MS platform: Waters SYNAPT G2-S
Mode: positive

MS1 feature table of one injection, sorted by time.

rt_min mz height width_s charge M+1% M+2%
0.30 367.8241 6.5e2 16 - - -
0.38 385.8371 4.4e2 28 - - -
0.85 318.9837 1.1e3 13 - - -
0.91 134.0798 1.5e3 17 - - -
0.91 200.1216 1.2e3 17 - - -
0.91 379.1210 1.1e3 15 - - -
0.91 262.0920 4.8e2 33 - - -
0.99 154.9667 1.6e3 44 - - -
0.99 131.9301 1.6e3 15 - - -
0.99 148.9328 1.1e3 15 - - -
0.99 279.0915 1.0e3 17 - - -
0.99 133.9278 1.0e3 20 - - -
0.99 169.0362 9.0e2 15 - - -
0.99 163.9698 7.5e2 15 - - -
0.99 158.9966 6.6e2 48 - - -
0.99 139.9565 4.5e2 37 - - -
0.99 169.9670 3.0e2 56 - - -
1.05 215.1029 1.6e3 20 - - -
1.05 201.0075 1.6e3 12 - - -
1.05 295.0658 1.5e3 17 - - -
1.05 113.9406 1.3e3 24 - - -
1.05 355.0731 1.3e3 25 - - -
1.05 190.9875 1.2e3 15 - - -
1.05 196.9445 1.1e3 37 - - -
1.05 275.5676 9.2e2 25 - - -
1.05 173.9616 8.7e2 24 - - -
1.05 197.0060 7.9e2 28 - - -
1.05 175.0223 6.9e2 20 - - -
1.05 155.9739 6.6e2 24 - - -
1.05 159.9833 5.2e2 20 - - -
1.05 666.0710 3.6e2 28 - - -
1.05 119.0181 3.6e2 23 - - -
1.10 138.9711 1.2e3 25 - - -
1.10 484.1145 1.0e3 33 - - -
1.10 184.9788 9.9e2 28 - - -
1.10 135.0033 9.8e2 20 - - -
1.10 435.0558 8.4e2 24 - - -
1.10 229.0034 6.7e2 12 - - -
1.10 114.9650 5.4e2 28 - - -
1.10 427.0990 5.1e2 28 - - -
1.10 301.0747 3.7e2 32 - - -
1.10 538.1240 3.6e2 23 - - -
1.10 303.9535 3.1e2 32 - - -
1.18 240.1090 1.3e3 20 - - -
1.18 300.9970 1.1e3 17 - - -
1.18 241.0137 9.4e2 12 - - -
1.18 126.9479 7.1e2 44 - - -
1.18 239.9380 6.4e2 28 - - -
1.18 211.9434 6.3e2 32 - - -
1.18 153.9116 3.8e2 17 - - -
1.18 343.0449 3.8e2 25 - - -
1.18 196.9868 3.7e2 20 - - -
1.18 179.9414 3.1e2 23 - - -
1.18 166.9556 2.9e2 21 - - -
1.24 124.0400 6.7e2 17 - - -
1.24 309.9392 6.4e2 28 - - -
1.24 167.9736 6.1e2 44 - - -
1.24 213.8885 2.4e2 17 - - -
1.32 145.9660 6.7e2 25 - - -
1.32 127.9558 4.5e2 60 - - -
1.32 140.9867 4.1e2 28 - - -
1.32 245.9815 3.3e2 36 - - -
1.38 161.9613 1.6e3 20 - - -
1.38 149.0191 1.3e3 28 - - -
1.38 253.9522 1.1e3 15 - - -
1.38 124.9912 7.5e2 20 - - -
1.38 129.9709 6.7e2 20 - - -
1.38 141.9705 5.8e2 28 - - -
1.38 247.9985 4.9e2 23 - - -
1.38 168.9175 3.8e2 36 - - -
1.46 143.0017 1.0e3 28 - - -
1.46 203.9714 9.7e2 23 - - -
1.46 131.9506 9.3e2 25 - - -
1.46 143.9510 9.2e2 20 - - -
1.46 154.0499 8.7e2 20 - - -
1.46 253.9549 7.2e2 33 - - -
1.46 235.9429 7.0e2 25 - - -
1.46 294.0048 6.7e2 20 - - -
1.46 145.0841 6.6e2 16 - - -
1.46 247.0495 6.5e2 23 - - -
1.46 210.9293 4.2e2 23 - - -
1.46 274.9222 3.9e2 20 - - -
1.46 247.0131 3.4e2 23 - - -
1.52 400.0278 1.2e3 20 - - -
1.52 192.9801 1.1e3 16 - - -
1.52 221.9844 1.1e3 12 - - -
1.52 176.0375 9.6e2 20 - - -
1.52 122.0241 6.3e2 20 - - -
1.52 149.0229 5.4e2 77 - - -
1.52 209.9823 3.9e2 45 - - -
1.52 190.0750 3.7e2 28 - - -
1.52 250.9897 3.5e2 32 - - -
1.52 223.9437 3.2e2 43 - - -
1.57 236.9709 1.1e3 16 - - -
1.57 253.9726 8.5e2 20 - - -
1.57 247.8903 3.6e2 48 - - -
1.57 209.9443 3.2e2 28 - - -
1.57 178.9330 2.3e2 25 - - -
1.57 140.9959 1.9e2 33 - - -
1.65 257.1131 9.0e2 21 - - -
